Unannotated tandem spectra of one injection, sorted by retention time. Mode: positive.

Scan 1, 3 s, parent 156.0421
# strong, > 20 %
72.938 113.964 131.974 156.042
# medium, 5–20 %
74.097 90.948 130.063
# weak, ≤ 5 %
108.959 114.967 115.964 118.105 132.975 133.974

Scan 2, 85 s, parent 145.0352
# strong, > 20 %
122.019
# medium, 5–20 %
84.960 97.008
# weak, ≤ 5 %
72.081 102.971 104.009 145.035

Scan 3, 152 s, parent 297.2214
# strong, > 20 %
279.210 297.222
# medium, 5–20 %
70.066 81.071 84.082 86.097 105.070 120.081 135.116 147.117 157.100 169.811 197.132 239.180

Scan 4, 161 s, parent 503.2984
# strong, > 20 %
503.299
# medium, 5–20 %
70.066 86.097 138.013 150.875 164.991
# weak, ≤ 5 %
57.013

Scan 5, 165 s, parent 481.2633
# strong, > 20 %
481.262
# medium, 5–20 %
70.066 72.082 74.092 86.097 101.107 107.129 142.938 206.095 353.389

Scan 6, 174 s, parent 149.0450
# strong, > 20 %
79.055 84.045 91.058 93.070 104.053 107.086 107.951 121.029 121.102 122.019 125.961 130.029 130.967 149.045

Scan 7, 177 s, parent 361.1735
# strong, > 20 %
148.073 361.170
# medium, 5–20 %
70.066 84.082 86.097 110.072 120.081 149.964 160.855 233.126 332.910 342.052 351.134

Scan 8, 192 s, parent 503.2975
# strong, > 20 %
503.299
# medium, 5–20 %
70.066 86.097 173.128 485.292
# weak, ≤ 5 %
57.895 60.012 97.909 188.047

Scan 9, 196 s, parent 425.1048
# strong, > 20 %
236.059 254.070 343.132 361.144 379.154
# medium, 5–20 %
70.066 86.097 160.798 200.059 255.074 272.081 361.966 362.149 384.158

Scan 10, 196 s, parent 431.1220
# strong, > 20 %
224.066 349.150
# medium, 5–20 %
86.097 389.229
# weak, ≤ 5 %
56.957 70.066 81.070 100.871 216.763 225.071 431.127

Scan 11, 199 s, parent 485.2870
# strong, > 20 %
485.288
# medium, 5–20 %
70.066 86.097 110.072
# weak, ≤ 5 %
69.071 72.975 82.872

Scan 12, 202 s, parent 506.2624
# strong, > 20 %
506.260
# medium, 5–20 %
86.097 140.068
# weak, ≤ 5 %
70.066 120.081

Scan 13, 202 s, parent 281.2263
# strong, > 20 %
281.226
# medium, 5–20 %
69.071 81.070 95.086 109.102 119.086 121.102 145.102 157.101 159.117 171.116 185.132 199.149 225.165

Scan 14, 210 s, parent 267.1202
# strong, > 20 %
267.120
# medium, 5–20 %
81.070 84.081 119.086 133.101 203.144 249.148
# weak, ≤ 5 %
76.949 91.902 107.086

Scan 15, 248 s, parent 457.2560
# strong, > 20 %
457.254
# medium, 5–20 %
70.066 81.070 95.086 105.070 107.086 109.102 121.102 123.117 171.116 173.133 334.821 439.245
# weak, ≤ 5 %
67.055

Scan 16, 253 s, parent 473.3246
# strong, > 20 %
473.329
# medium, 5–20 %
81.070 107.086 119.085 121.065 121.102 133.101 145.100 147.116 218.885 408.856 456.781

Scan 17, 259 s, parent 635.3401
# strong, > 20 %
140.068 202.084 331.163
# medium, 5–20 %
148.074 204.063 206.078 267.110 327.168 332.165 333.098 603.125
# weak, ≤ 5 %
128.108 550.052 635.345

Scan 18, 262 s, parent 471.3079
# strong, > 20 %
471.312
# medium, 5–20 %
81.071 95.086 109.102 147.117 429.265 431.277
# weak, ≤ 5 %
107.086 121.102 133.102 135.080 135.116 159.117 361.730

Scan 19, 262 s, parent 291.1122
# strong, > 20 %
289.097 291.113

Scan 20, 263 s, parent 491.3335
# strong, > 20 %
491.336
# medium, 5–20 %
71.877 82.946 149.096 173.005 407.248

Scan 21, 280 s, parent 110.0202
# strong, > 20 %
67.055 87.005 96.010
# medium, 5–20 %
55.055 68.944 81.071 97.010 105.004
# weak, ≤ 5 %
72.938 79.055 86.007 88.005 90.948 100.025

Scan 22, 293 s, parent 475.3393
# strong, > 20 %
475.341
# medium, 5–20 %
81.071 109.102 121.101 143.085 159.116
# weak, ≤ 5 %
53.009 95.086 342.998 430.228

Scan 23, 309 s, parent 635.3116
# strong, > 20 %
224.059 349.144 367.154
# medium, 5–20 %
180.102 242.070 254.069 331.134 350.147 385.143 456.218 510.228
# weak, ≤ 5 %
343.140 361.145 368.157

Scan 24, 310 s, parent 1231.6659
# strong, > 20 %
349.143 367.154
# medium, 5–20 %
224.060 331.133 350.145 385.144 456.216 510.230
# weak, ≤ 5 %
242.070 254.069 361.143 372.160 542.014 635.308

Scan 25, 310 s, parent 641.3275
# strong, > 20 %
212.066 224.066 337.150
# medium, 5–20 %
225.069 315.168 338.153 349.150
# weak, ≤ 5 %
316.171 641.328

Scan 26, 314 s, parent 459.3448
# strong, > 20 %
459.347
# medium, 5–20 %
69.071 81.071 95.086 107.086 109.101 121.101 123.117 145.101 149.096 159.118 173.131 423.330 441.332

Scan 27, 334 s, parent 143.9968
# strong, > 20 %
79.019 84.960 88.024 102.971 121.967 122.019
# medium, 5–20 %
56.966 70.013 97.008 116.003 120.024 120.981 134.012
# weak, ≤ 5 %
62.930

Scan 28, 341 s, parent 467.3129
# strong, > 20 %
104.108 184.074 467.315
# medium, 5–20 %
81.974 216.990 328.673 367.695 435.945

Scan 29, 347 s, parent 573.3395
# strong, > 20 %
148.073 202.084 315.168 327.168
# medium, 5–20 %
146.058 203.087 281.162 573.339
# weak, ≤ 5 %
269.163 316.170 448.259

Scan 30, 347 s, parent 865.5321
# strong, > 20 %
80.948 437.265 473.241
# medium, 5–20 %
473.323 474.245
# weak, ≤ 5 %
82.946 415.280 474.327

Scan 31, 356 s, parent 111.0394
# strong, > 20 %
70.943 87.005 88.005 96.010 97.010
# medium, 5–20 %
70.041 72.938 83.061 88.953 89.003 98.008
# weak, ≤ 5 %
56.966 69.046 83.050

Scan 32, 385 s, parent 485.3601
# strong, > 20 %
485.363
# medium, 5–20 %
313.274
# weak, ≤ 5 %
56.784 59.724 72.713 83.773 193.764 194.722 250.155

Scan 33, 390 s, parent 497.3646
# strong, > 20 %
345.241 433.342 497.361
# medium, 5–20 %
93.124 124.072 184.074 289.179 449.374

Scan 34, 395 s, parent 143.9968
# strong, > 20 %
56.966 79.019 84.960 88.024 102.971 121.966 122.020
# medium, 5–20 %
62.930 70.014 97.029 103.956 116.972 120.965 120.981

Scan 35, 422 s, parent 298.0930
# strong, > 20 %
298.093
# medium, 5–20 %
268.047 283.069
# weak, ≤ 5 %
125.967 130.962

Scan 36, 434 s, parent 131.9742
# strong, > 20 %
88.005 89.003 90.904 97.010 98.008 115.964
# medium, 5–20 %
62.930 72.938 86.097 87.005 113.964 117.960 121.967 131.974

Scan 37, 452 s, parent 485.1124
# strong, > 20 %
485.113
# weak, ≤ 5 %
63.055 279.168 289.846 291.897 293.183 294.711 374.463

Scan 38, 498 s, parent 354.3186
# strong, > 20 %
61.011 79.022 93.037 95.017 117.073 131.089 313.293 331.301
# medium, 5–20 %
71.086 75.027 77.006 81.001 107.053 135.084

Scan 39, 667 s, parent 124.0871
# strong, > 20 %
124.087
# weak, ≤ 5 %
67.959

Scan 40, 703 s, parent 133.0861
# strong, > 20 %
64.928 89.003 89.060 98.008 123.964
# medium, 5–20 %
117.960 133.085

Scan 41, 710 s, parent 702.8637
# strong, > 20 %
90.977 158.964 226.951
# medium, 5–20 %
294.938 362.927
# weak, ≤ 5 %
80.031 82.084 165.032 338.778 499.521

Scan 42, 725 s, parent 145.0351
# strong, > 20 %
84.960 121.966 122.019
# medium, 5–20 %
62.930 97.008 102.971
# weak, ≤ 5 %
56.966 103.956 104.009 120.981 145.035

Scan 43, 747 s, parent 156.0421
# strong, > 20 %
72.938 90.948 113.964 131.974 156.042
# medium, 5–20 %
73.938 74.097 108.959 114.966 115.964 130.063 132.976
# weak, ≤ 5 %
74.938 133.975

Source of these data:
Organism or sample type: Rattus norvegicus
MS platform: Q Exactive
Study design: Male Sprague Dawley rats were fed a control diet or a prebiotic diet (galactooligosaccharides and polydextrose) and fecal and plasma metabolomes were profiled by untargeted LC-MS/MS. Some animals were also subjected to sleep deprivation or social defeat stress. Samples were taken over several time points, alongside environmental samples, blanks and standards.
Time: time point 4
Treatment: prebiotic diet (GOS and polydextrose)
Extract: methanol-water methanol-water (1:1)
Strain: Sprague Dawley
Sleep: ad libitum
Material: feces
Latitude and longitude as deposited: 42.06 N, 87.67 W
Method: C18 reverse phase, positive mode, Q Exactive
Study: ONR Primary - Stool and Plasma
